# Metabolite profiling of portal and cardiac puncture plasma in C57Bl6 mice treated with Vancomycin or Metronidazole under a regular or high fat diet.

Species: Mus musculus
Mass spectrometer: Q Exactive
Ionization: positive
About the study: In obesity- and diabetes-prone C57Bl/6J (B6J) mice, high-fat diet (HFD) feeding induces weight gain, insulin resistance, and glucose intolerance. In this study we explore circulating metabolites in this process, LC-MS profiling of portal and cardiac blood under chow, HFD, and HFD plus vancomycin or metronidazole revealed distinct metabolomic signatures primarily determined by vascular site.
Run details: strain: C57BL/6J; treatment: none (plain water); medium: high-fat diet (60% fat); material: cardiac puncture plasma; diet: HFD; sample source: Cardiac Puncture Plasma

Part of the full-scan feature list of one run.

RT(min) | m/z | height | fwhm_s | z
8.97 | 606.365 | 4.4e5 | 9 | -
8.97 | 309.135 | 1.7e5 | 4 | -
8.98 | 208.038 | 1.1e6 | 8 | -
8.98 | 173.077 | 4.3e5 | 6 | -
8.98 | 217.103 | 2.0e5 | 5 | -
8.99 | 138.054 | 3.1e5 | 3 | 1
8.99 | 245.074 | 2.6e5 | 7 | 1
8.99 | 118.064 | 1.7e5 | 4 | -
9.00 | 341.288 | 4.0e5 | 4 | -
9.00 | 606.867 | 2.6e5 | 8 | 2
9.00 | 139.097 | 1.9e5 | 3 | -
9.00 | 142.026 | 1.7e5 | 8 | -
9.02 | 650.892 | 6.9e5 | 9 | 2
9.04 | 102.127 | 2.9e6 | 8 | -
9.04 | 650.390 | 1.2e6 | 9 | -
9.07 | 330.145 | 2.0e5 | 2 | -
9.07 | 90.525 | 1.8e5 | 2 | -
9.08 | 156.041 | 1.8e6 | 7 | -
9.08 | 258.142 | 2.0e5 | 4 | -
9.08 | 191.174 | 1.7e5 | 4 | -
9.08 | 374.223 | 2.3e5 | 2 | -
9.08 | 491.301 | 2.1e5 | 2 | -
9.09 | 273.119 | 8.5e5 | 4 | -
9.09 | 202.037 | 2.2e5 | 4 | -
9.09 | 259.150 | 3.3e5 | 4 | -
9.10 | 143.153 | 3.6e5 | 30 | -
9.10 | 160.012 | 1.9e5 | 3 | -
9.10 | 294.211 | 5.8e5 | 3 | 1
9.10 | 628.878 | 3.1e5 | 9 | -
9.12 | 628.377 | 4.0e5 | 9 | -
9.12 | 128.070 | 1.7e5 | 1 | -
9.12 | 118.082 | 1.9e6 | 1 | -
9.12 | 276.201 | 1.7e6 | 4 | 1
9.13 | 75.099 | 4.6e5 | 5 | -
9.14 | 141.113 | 2.8e5 | 4 | -
9.16 | 157.169 | 1.5e6 | 1 | -
9.16 | 159.123 | 1.3e6 | 4 | 1
9.16 | 672.905 | 6.3e5 | 7 | 2
9.16 | 161.139 | 1.3e6 | 1 | -
9.16 | 84.959 | 8.0e5 | 2 | -
9.17 | 102.127 | 2.8e6 | 21 | -
9.17 | 672.403 | 9.7e5 | 8 | -
9.17 | 140.068 | 7.5e5 | 2 | -
9.17 | 75.099 | 4.5e5 | 2 | -
9.17 | 278.216 | 3.5e5 | 4 | 1
9.18 | 173.077 | 3.7e5 | 9 | 1
9.20 | 243.181 | 2.5e5 | 4 | -
9.20 | 146.979 | 2.6e5 | 17 | -
9.21 | 112.086 | 4.1e5 | 1 | -
9.22 | 140.105 | 6.8e5 | 1 | -
9.22 | 229.117 | 2.6e5 | 6 | 1
9.23 | 214.084 | 2.0e5 | 6 | -
9.24 | 174.134 | 6.9e5 | 4 | -
9.25 | 84.959 | 6.0e5 | 2 | -
9.26 | 138.054 | 1.9e5 | 4 | -
9.26 | 276.099 | 2.3e5 | 6 | 1
9.26 | 312.164 | 1.8e5 | 3 | -
9.26 | 140.603 | 1.7e5 | 4 | -
9.27 | 84.959 | 5.5e5 | 5 | -
9.27 | 279.202 | 5.4e5 | 4 | -
9.27 | 241.029 | 7.2e5 | 6 | 1
9.27 | 95.060 | 7.2e5 | 4 | -
9.28 | 162.111 | 2.4e6 | 2 | -
9.29 | 140.606 | 7.5e5 | 4 | -
9.29 | 102.033 | 1.8e5 | 3 | -
9.29 | 277.080 | 1.8e5 | 4 | -
9.29 | 197.100 | 1.6e6 | 5 | 1
9.29 | 130.097 | 5.0e5 | 5 | 1
9.30 | 176.115 | 1.4e6 | 5 | 1
9.30 | 371.210 | 5.7e5 | 3 | -
9.30 | 158.091 | 3.0e5 | 5 | -
9.30 | 694.415 | 6.9e5 | 9 | 2
9.30 | 259.069 | 2.1e5 | 5 | -
9.30 | 144.101 | 5.2e5 | 4 | 1
9.30 | 306.211 | 2.4e5 | 4 | -
9.31 | 132.101 | 1.0e6 | 3 | 1
9.32 | 162.111 | 2.2e6 | 3 | -
9.32 | 469.290 | 1.9e5 | 5 | -
9.32 | 287.140 | 4.9e5 | 4 | -
9.33 | 189.133 | 4.5e5 | 5 | 1
9.33 | 468.956 | 2.7e5 | 9 | -
9.36 | 672.905 | 2.2e5 | 10 | 2
9.37 | 322.152 | 4.3e5 | 5 | 1
9.37 | 240.027 | 1.8e5 | 6 | -
9.38 | 116.070 | 5.8e5 | 1 | -
9.38 | 200.040 | 2.0e5 | 7 | -
9.38 | 148.042 | 3.0e6 | 4 | 1
9.38 | 162.111 | 1.7e6 | 9 | -
9.38 | 112.086 | 6.5e5 | 3 | -
9.39 | 110.071 | 7.3e5 | 6 | -
9.39 | 84.959 | 4.6e5 | 1 | -
9.39 | 157.073 | 2.5e5 | 6 | 1
9.40 | 170.024 | 1.7e5 | 4 | -
9.41 | 84.959 | 4.1e5 | 2 | -
9.41 | 245.074 | 2.6e5 | 189 | -
9.41 | 178.058 | 1.9e6 | 6 | 1
9.41 | 195.122 | 7.1e5 | 459 | -
9.42 | 716.428 | 4.5e5 | 10 | 2
9.43 | 89.107 | 9.9e5 | 1 | -
9.43 | 134.100 | 4.8e5 | 3 | -
